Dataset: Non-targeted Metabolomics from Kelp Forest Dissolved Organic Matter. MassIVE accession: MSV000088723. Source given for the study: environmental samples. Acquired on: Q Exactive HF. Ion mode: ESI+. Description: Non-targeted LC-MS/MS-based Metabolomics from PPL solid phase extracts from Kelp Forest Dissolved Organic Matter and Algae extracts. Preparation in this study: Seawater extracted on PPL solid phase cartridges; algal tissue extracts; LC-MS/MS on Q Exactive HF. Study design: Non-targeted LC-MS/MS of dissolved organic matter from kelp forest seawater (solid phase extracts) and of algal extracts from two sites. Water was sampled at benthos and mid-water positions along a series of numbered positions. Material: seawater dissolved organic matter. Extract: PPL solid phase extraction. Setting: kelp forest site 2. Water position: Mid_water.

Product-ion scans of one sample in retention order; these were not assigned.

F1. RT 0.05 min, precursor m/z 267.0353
+++ >30%: 73.0474,91.0578,229.0014
++ 10-30%: 227.0222,252.9834,265.0194,267.0353
+ <10%: 211.0269,247.0120,251.0045

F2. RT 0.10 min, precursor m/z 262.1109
+++ >30%: 73.0474,91.0579,239.0948
++ 10-30%: 221.0843
+ <10%: 80.8938,108.9088,163.9467

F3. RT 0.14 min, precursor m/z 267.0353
+++ >30%: 73.0474,91.0578,229.0015
++ 10-30%: 227.0223,252.9833,265.0196,267.0353
+ <10%: 225.0419,247.0125,251.0051

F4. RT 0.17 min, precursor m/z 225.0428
+++ >30%: 225.0426
+ <10%: 73.0473,75.0438,91.0577,93.0548,207.0323,209.0105,209.0309,211.0099,219.9365

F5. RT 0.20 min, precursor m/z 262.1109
+++ >30%: 73.0474,91.0579,239.0950
+ <10%: 108.0974,152.9480,221.0847

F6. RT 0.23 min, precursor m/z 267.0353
+++ >30%: 73.0474,91.0578,229.0013
++ 10-30%: 227.0218,252.9833,265.0195,267.0348
+ <10%: 211.0273,225.0421,251.0044

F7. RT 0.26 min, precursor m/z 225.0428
+++ >30%: 225.0425
+ <10%: 73.0472,75.0443,91.0577,93.0545,100.1123,207.0320,209.0116,211.0094,219.9292

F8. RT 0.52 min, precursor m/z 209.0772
+++ >30%: 158.0662,186.0611
++ 10-30%: 176.0768,204.0717
+ <10%: 84.9602,140.0555,162.9937,168.0505,186.0096,209.0775

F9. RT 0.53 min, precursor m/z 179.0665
+++ >30%: 133.0347,151.0452,156.0505,174.0611
++ 10-30%: 115.0243,174.0248,179.0655
+ <10%: 105.0701,133.1013,138.0403

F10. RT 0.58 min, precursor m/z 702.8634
+++ >30%: 90.9771,158.9641,226.9514
+ <10%: 362.9255

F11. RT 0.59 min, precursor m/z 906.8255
+++ >30%: 90.9771,158.9641,226.9514
++ 10-30%: 362.9261
+ <10%: 294.9393,362.8784,430.9149

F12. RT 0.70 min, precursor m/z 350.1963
+++ >30%: 74.0972,350.1985
+ <10%: 102.8518

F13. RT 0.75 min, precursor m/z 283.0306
+++ >30%: 111.0444,268.9784
++ 10-30%: 223.2142,266.9993
+ <10%: 121.8556,240.0764

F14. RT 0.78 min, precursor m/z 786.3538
+++ >30%: 74.0970
++ 10-30%: 245.1517,259.1676
+ <10%: 146.9983,175.9812,213.8361,240.0532,303.3448,394.8312

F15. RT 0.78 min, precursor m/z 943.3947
+++ >30%: 74.0970
++ 10-30%: 245.1528,259.1681
+ <10%: 102.0905,247.1736,330.1721,626.5383

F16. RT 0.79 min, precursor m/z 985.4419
+++ >30%: 74.0970,259.1687
++ 10-30%: 245.1527
+ <10%: 123.0973,223.8669,303.3147,303.3491,639.8201,689.4356,768.6747

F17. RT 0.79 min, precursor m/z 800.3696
+++ >30%: 74.0970,259.1688
++ 10-30%: 245.1535
+ <10%: 70.9727,383.2828,562.1763,595.2666,665.7097

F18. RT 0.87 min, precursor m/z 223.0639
+++ >30%: 170.9768,208.9924
++ 10-30%: 152.9662,205.0972,223.0659
+ <10%: 116.9662,135.0802,149.0959,166.9816,190.9815

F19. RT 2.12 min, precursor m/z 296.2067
+++ >30%: 74.0970,278.8839
++ 10-30%: 197.9670,199.9657,278.1037
+ <10%: 57.0706,204.1026,232.0977,236.0918,278.1751

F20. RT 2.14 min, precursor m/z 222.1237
+++ >30%: 180.1018,204.1016,222.1223
++ 10-30%: 149.0835,176.1067,178.0854
+ <10%: 165.0786,176.0687,204.0685,206.0927

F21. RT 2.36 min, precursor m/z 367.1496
+++ >30%: 74.0969,201.0909,215.1067,246.0948,275.0936,303.1267,331.1255,349.0992,349.1428,367.1453

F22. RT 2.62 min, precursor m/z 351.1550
+++ >30%: 213.0909,333.1459,351.1534
++ 10-30%: 189.0909,259.0989,287.0927,287.1319,305.1047,319.1285,333.1058

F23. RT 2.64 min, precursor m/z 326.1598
+++ >30%: 74.0970,88.0399,208.1188,250.1301,280.1551
++ 10-30%: 95.0860,248.1280,262.1082,308.1142,308.1512

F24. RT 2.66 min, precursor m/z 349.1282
+++ >30%: 74.0968,157.1011,173.0959,185.0956,215.1064,257.1180,285.1140,303.0895,303.1291,331.1256

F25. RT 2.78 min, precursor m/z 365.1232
+++ >30%: 74.0971,185.0964,213.0902,227.1064,255.1024,273.1162,301.1096,319.1212,347.1183,347.1638

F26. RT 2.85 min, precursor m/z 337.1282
+++ >30%: 171.0805,173.0962,185.0958,231.0999,245.1154,273.1153,287.1395,291.1299,305.1177,319.1263

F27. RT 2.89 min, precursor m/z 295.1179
+++ >30%: 120.0449,147.0806,175.0751,176.0570,189.0907,203.1054,207.1007,231.1000,249.1152,277.1142

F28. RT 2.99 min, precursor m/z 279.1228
+++ >30%: 86.0972,119.0858,145.1015,173.0965,187.1113,215.1050,233.0789,233.1142,261.0836,261.1192

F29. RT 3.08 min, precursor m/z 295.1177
+++ >30%: 124.0756,147.0804,161.0962,175.0748,189.0904,203.1056,231.1021,249.1131,249.1584,277.1128

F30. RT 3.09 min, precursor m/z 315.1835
+++ >30%: 315.1816
++ 10-30%: 93.0704,100.0761,130.0421,143.0854,218.1616,279.2065,297.1751
+ <10%: 241.1230,269.1182

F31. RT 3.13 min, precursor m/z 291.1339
+++ >30%: 291.1330
++ 10-30%: 124.0759,143.0857,157.1012,185.0960,189.0906,199.1117,203.1050,245.1225,273.1198

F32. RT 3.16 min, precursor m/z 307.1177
+++ >30%: 119.0858,145.1011,159.0808,173.0957,187.0754,201.0907,215.1055,247.0986,261.1158,289.1124

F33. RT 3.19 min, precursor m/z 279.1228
+++ >30%: 145.1009,159.0806,173.0958,187.1112,191.0699,191.1061,215.1070,233.0790,233.1148,261.1172

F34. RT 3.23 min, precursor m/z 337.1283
+++ >30%: 145.1013,159.0809,185.0958,203.1069,227.1062,231.0992,245.1155,273.1166,291.1292,319.1240

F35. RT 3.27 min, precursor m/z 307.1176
+++ >30%: 140.0705,159.0799,173.0964,187.1109,201.0904,215.1059,243.1019,261.1153,275.1381,289.1131

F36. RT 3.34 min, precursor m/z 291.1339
+++ >30%: 124.0759,245.1291,291.1327
++ 10-30%: 189.0906,199.1112,203.1049,273.1178
+ <10%: 157.1015,185.0964,231.1026

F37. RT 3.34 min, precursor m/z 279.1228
+++ >30%: 119.0855,145.1012,159.0802,173.0961,187.1124,191.1052,215.1063,233.0800,233.1183,261.1205

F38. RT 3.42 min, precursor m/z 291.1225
+++ >30%: 143.0855,157.1011,171.1166,175.0745,185.0959,199.1117,203.1048,227.1055,245.1198,273.1182

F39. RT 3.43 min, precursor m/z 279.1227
+++ >30%: 131.0857,145.1013,159.0805,173.0958,187.1119,205.0841,215.1064,233.1138,261.0849,261.1183

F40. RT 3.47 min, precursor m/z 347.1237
+++ >30%: 74.0971,241.0948,287.1010,301.1120,347.1208
++ 10-30%: 213.0903,227.1065,255.1044,269.0901,329.1037

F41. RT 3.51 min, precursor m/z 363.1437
+++ >30%: 74.0970,173.0961,199.1110,215.1063,225.1287,227.1058,271.0982,299.1296,317.1411,345.1400

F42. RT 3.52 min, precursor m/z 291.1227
+++ >30%: 157.1013,171.0803,185.0961,189.0900,199.1115,217.0845,231.1026,245.1201,246.1128,273.1181

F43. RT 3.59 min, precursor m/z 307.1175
+++ >30%: 145.1011,159.0803,173.0963,187.1112,201.0901,215.1066,243.1022,261.1136,275.1389,289.1137

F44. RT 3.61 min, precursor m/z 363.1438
+++ >30%: 74.0971,157.1017,211.1112,215.1052,229.1226,257.1176,271.1334,299.1284,317.1419,345.1374

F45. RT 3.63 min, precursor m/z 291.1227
+++ >30%: 143.0853,157.1008,171.1169,173.0961,185.0960,203.1053,227.1065,231.0983,245.1188,273.1163

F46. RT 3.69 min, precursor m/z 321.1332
+++ >30%: 157.1009,159.0805,173.0961,187.1118,201.0909,215.1062,229.1208,257.1170,303.1277,321.1370

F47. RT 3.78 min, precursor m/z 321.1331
+++ >30%: 157.1015,159.1166,173.0962,187.1116,201.0908,215.1063,229.1214,257.1180,275.1300,303.1271

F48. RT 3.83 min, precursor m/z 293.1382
+++ >30%: 105.0701,119.0857,145.1014,159.0804,159.1167,173.0962,187.1118,201.0910,229.1221,247.1316

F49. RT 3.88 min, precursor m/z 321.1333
+++ >30%: 157.1014,173.0962,187.1115,201.0911,215.1062,229.1221,257.1176,275.1297,303.1270,321.1372

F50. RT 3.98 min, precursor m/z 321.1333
+++ >30%: 124.0756,157.1012,173.0959,187.1120,215.1035,229.1219,247.1062,257.1183,275.1292,303.1304

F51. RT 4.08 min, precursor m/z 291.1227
+++ >30%: 157.1008,171.1165,185.0961,199.1116,203.1056,217.1209,227.1064,231.1005,245.1176,273.1176

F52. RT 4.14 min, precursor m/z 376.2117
+++ >30%: 74.0970,206.1175,376.2100
++ 10-30%: 107.0859
+ <10%: 93.0702,125.0962,153.0912,332.2223,334.2352,358.2031

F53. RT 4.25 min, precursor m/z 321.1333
+++ >30%: 159.0806,173.0959,187.1118,201.0908,215.1058,229.1219,257.1175,275.1281,303.1242,321.1371

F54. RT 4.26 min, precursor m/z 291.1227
+++ >30%: 157.1014,171.1167,185.0960,189.0907,199.1114,203.1060,231.0999,245.1169,273.1138,291.1263

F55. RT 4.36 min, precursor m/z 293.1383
+++ >30%: 145.1010,159.0807,159.1168,173.0963,187.0750,187.1118,188.1063,229.1232,247.1325,293.1420

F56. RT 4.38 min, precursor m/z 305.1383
+++ >30%: 171.1169,173.0961,185.0960,199.1114,213.1276,217.1218,241.1215,245.1174,259.1335,305.1429

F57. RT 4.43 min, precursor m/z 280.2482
+++ >30%: 74.0970
++ 10-30%: 220.0963,234.1152,262.1085
+ <10%: 57.0707,83.0495,124.0756,202.0879,207.1016,218.1186

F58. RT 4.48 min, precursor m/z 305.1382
+++ >30%: 143.0854,145.1013,157.1012,171.1168,185.0959,199.1116,213.1270,241.1225,245.1190,259.1335

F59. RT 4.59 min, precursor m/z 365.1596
+++ >30%: 159.0798,171.1169,173.0967,185.0965,199.1118,213.0917,241.1221,301.1440,319.1553,347.1522

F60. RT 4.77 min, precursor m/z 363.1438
+++ >30%: 201.0910,211.1117,215.1073,225.1274,229.1226,257.1170,271.1326,299.1281,317.1381,363.1410

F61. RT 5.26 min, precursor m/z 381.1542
+++ >30%: 74.0971,173.0965,215.1068,257.1173,381.1497
++ 10-30%: 109.0653,187.1117,218.1927,243.1025,317.1390

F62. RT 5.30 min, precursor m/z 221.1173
+++ >30%: 119.0858,121.0651,133.1014,137.0963,161.0961,163.0752,175.1118,179.1066,203.1065,221.1160

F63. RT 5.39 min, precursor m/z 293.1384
+++ >30%: 101.0602,145.1013,173.0961,187.1124,215.1067,229.1223,233.1174,247.1326,275.1282,293.1371

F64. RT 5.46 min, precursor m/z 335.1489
+++ >30%: 173.0959,187.1121,215.1063,229.1228,243.1377,257.1172,271.1322,289.1431,317.1373,335.1474

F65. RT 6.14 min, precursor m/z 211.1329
+++ >30%: 123.0807,153.0911,211.1312
++ 10-30%: 71.0499,111.0444,125.0964,151.0755,151.1118,165.1275,193.1207

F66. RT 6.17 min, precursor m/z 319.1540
+++ >30%: 157.1014,171.1168,185.0956,199.1114,213.1275,255.1375,259.1324,273.1478,301.1433,319.1530

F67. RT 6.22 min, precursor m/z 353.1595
+++ >30%: 353.1574
++ 10-30%: 74.0968,107.0860,109.0649,123.0805,133.1011,159.1168,173.0963,187.1116,215.1067

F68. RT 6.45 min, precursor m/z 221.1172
+++ >30%: 105.0700,119.0858,133.1012,147.0804,147.1168,161.0598,161.0962,161.1324,175.1114,221.1151

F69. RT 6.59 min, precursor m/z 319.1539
+++ >30%: 157.1012,171.1166,185.0964,213.1266,227.1423,255.1375,259.1329,273.1484,301.1432,319.1519

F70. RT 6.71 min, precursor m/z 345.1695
+++ >30%: 299.1632,327.1588,345.1681
++ 10-30%: 107.0856,119.0855,211.1119,225.1269,239.1069,285.1133,285.1480

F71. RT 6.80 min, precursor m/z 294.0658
+++ >30%: 84.0449,220.0291
++ 10-30%: 156.0572
+ <10%: 105.0700,125.0153,139.0307,160.9916,184.0527

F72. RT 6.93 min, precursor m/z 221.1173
+++ >30%: 83.0497,119.0857,133.1013,137.0599,161.0962,165.0547,175.1119,203.1067,221.1158
++ 10-30%: 147.1168

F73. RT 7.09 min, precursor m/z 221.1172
+++ >30%: 69.0341,105.0703,119.0858,133.1013,147.0803,147.1171,161.0599,161.0961,175.1122,221.1156

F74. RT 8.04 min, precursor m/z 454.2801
+++ >30%: 74.0971
++ 10-30%: 57.0706
+ <10%: 303.3350,378.9610

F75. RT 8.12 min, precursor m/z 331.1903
+++ >30%: 203.1071,331.1894
++ 10-30%: 107.0861,159.1171,201.1278,215.1073,218.0344,225.1274,229.1221,313.1794

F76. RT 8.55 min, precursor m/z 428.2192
+++ >30%: 74.0970,372.1562,428.2190
++ 10-30%: 273.0531,316.0939
+ <10%: 57.0706,288.0744,289.0841,329.0998,357.1166

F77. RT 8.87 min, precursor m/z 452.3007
+++ >30%: 74.0970
++ 10-30%: 57.0707,218.0531
+ <10%: 129.0954,130.9844,303.3147,311.2364,447.3680

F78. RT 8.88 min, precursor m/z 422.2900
+++ >30%: 74.0970
++ 10-30%: 57.0705,217.3531
+ <10%: 53.3393,56.2988,78.2157,95.7358,98.3107,151.2256,315.8683

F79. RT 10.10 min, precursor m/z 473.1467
+++ >30%: 409.1749,473.1460
++ 10-30%: 74.0970
+ <10%: 81.0704,93.0703,95.0860,107.0858,109.1011,288.1759,298.1622

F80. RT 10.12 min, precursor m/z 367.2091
+++ >30%: 367.2071
++ 10-30%: 95.0862,107.0860
+ <10%: 59.0497,81.0702,105.0705,133.1017,135.0805,145.1023,159.1170

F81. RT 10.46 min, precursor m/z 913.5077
+++ >30%: 913.5083
++ 10-30%: 155.0683,243.1199
+ <10%: 111.0424,199.0939,287.1488,303.3326,375.1993,479.2355,490.8636

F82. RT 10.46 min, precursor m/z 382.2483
+++ >30%: 346.2716
++ 10-30%: 220.1308,382.2487
+ <10%: 74.0971,206.1514

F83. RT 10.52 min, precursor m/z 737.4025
+++ >30%: 737.3995
++ 10-30%: 111.0416,127.0365
+ <10%: 74.0972,83.0107,155.0676,169.8330,171.0616,199.0945,215.0880

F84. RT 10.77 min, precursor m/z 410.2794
+++ >30%: 374.3029
++ 10-30%: 74.0971,234.1465,410.2796
+ <10%: 57.0706,343.3585,374.3446

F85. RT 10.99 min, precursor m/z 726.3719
+++ >30%: 74.0971
++ 10-30%: 57.0706
+ <10%: 69.0305,277.2879,303.3291

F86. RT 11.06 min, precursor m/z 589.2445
+++ >30%: 74.0970,589.2420
++ 10-30%: 57.0706,303.3172,485.2345,529.2217
+ <10%: 303.3542,443.2179,457.1952,585.7283

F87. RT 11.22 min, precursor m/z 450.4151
+++ >30%: 74.0970
++ 10-30%: 57.0707
+ <10%: 89.0600,303.3376

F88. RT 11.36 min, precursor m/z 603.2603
+++ >30%: 543.2393,603.2595
++ 10-30%: 74.0970,485.2321
+ <10%: 303.3388,442.2165,456.2417,471.2180,483.2139,544.2418

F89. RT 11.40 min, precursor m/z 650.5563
+++ >30%: 74.0970,216.8878
++ 10-30%: 57.0706
+ <10%: 303.3358,317.2338,506.3745

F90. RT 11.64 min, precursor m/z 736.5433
+++ >30%: 74.0971
++ 10-30%: 57.0706,495.2646
+ <10%: 89.0699,147.8349,303.3178,380.3681,383.1437,439.2041,551.3295

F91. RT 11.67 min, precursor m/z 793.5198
+++ >30%: 74.0970,335.1653
++ 10-30%: 376.1918
+ <10%: 64.8907,268.9720,303.3307

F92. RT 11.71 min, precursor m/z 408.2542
+++ >30%: 74.0970
++ 10-30%: 57.0708,335.1667
+ <10%: 92.0211

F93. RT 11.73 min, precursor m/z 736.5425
+++ >30%: 74.0970
++ 10-30%: 57.0706,495.2659
+ <10%: 383.1406,439.2032,551.3282,607.3911

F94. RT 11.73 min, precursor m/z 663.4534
+++ >30%: 327.0780,383.1405,439.2032,495.2659,551.3280
++ 10-30%: 57.0706
+ <10%: 55.0282,251.0475,307.1098,607.3887

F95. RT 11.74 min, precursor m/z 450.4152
+++ >30%: 74.0971
++ 10-30%: 57.0706,303.3362
+ <10%: 366.2216,422.7976

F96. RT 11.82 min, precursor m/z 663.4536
+++ >30%: 383.1416,439.2034,495.2657,551.3278
++ 10-30%: 57.0705,327.0773,663.4590
+ <10%: 74.0969,294.6847,607.3886

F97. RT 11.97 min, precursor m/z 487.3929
+++ >30%: 74.0970
+ <10%: 86.1016,237.0311,450.1775

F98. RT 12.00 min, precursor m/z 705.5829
+++ >30%: 705.5809
++ 10-30%: 357.1467,371.1618
+ <10%: 206.7962,309.3776,370.9047,632.6411,638.7875

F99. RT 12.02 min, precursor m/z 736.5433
+++ >30%: 74.0970
++ 10-30%: 57.0707,495.2653
+ <10%: 145.8272,303.3094,303.3493,357.1478,439.2013,551.3259

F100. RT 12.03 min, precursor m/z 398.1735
+++ >30%: 357.1474
++ 10-30%: 74.0970
+ <10%: 97.0033,149.0172,303.3365,398.1721
